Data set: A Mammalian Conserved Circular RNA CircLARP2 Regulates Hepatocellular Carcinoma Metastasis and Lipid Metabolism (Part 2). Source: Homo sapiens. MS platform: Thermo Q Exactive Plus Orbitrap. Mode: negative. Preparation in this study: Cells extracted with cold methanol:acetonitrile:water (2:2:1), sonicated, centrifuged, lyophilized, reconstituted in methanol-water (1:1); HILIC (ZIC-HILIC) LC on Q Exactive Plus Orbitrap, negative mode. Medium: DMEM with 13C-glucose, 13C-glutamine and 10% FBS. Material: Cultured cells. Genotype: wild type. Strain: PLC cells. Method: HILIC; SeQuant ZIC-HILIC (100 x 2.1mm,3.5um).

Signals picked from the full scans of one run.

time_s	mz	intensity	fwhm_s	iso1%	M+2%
34	102.902	3.3e5	1	-	-
34	469.872	2.0e5	2	-	-
34	614.827	1.7e5	2	-	-
34	143.892	1.7e5	1	-	-
34	933.813	4.0e5	2	-	-
34	333.898	3.9e5	4	-	-
34	865.825	3.9e5	2	-	-
34	991.808	2.7e5	1	70	-
34	870.801	2.2e5	2	-	-
35	889.827	5.3e5	2	-	-
35	873.811	3.1e5	2	-	-
35	907.806	3.1e5	1	-	-
35	128.959	2.5e5	1	-	-
35	682.813	1.9e5	2	-	-
35	698.866	1.1e6	1	43	-
35	725.374	9.6e5	2	-	-
35	911.317	8.1e5	1	92	-
35	979.304	6.5e5	2	98	-
35	733.361	6.1e5	1	85	-
35	691.380	4.3e5	2	43	-
35	416.883	4.1e5	1	-	-
35	622.844	3.2e5	2	-	-
35	107.934	3.0e5	2	-	-
35	767.355	1.1e6	2	67	-
35	918.805	1.1e6	1	-	-
35	877.323	1.0e6	1	156	-
35	843.330	8.7e5	2	63	-
35	986.791	7.8e5	2	-	-
35	484.870	7.6e5	2	-	-
35	809.335	7.4e5	1	-	-
35	884.809	7.1e5	1	-	-
35	945.311	6.6e5	1	170	-
35	952.797	5.8e5	1	60	-
35	816.821	5.7e5	1	-	-
35	706.853	5.0e5	1	-	-
35	690.832	4.8e5	1	-	-
35	664.872	4.1e5	1	-	-
35	311.030	3.2e5	1	-	-
35	987.292	2.3e5	2	-	-
35	897.814	7.5e5	1	36	-
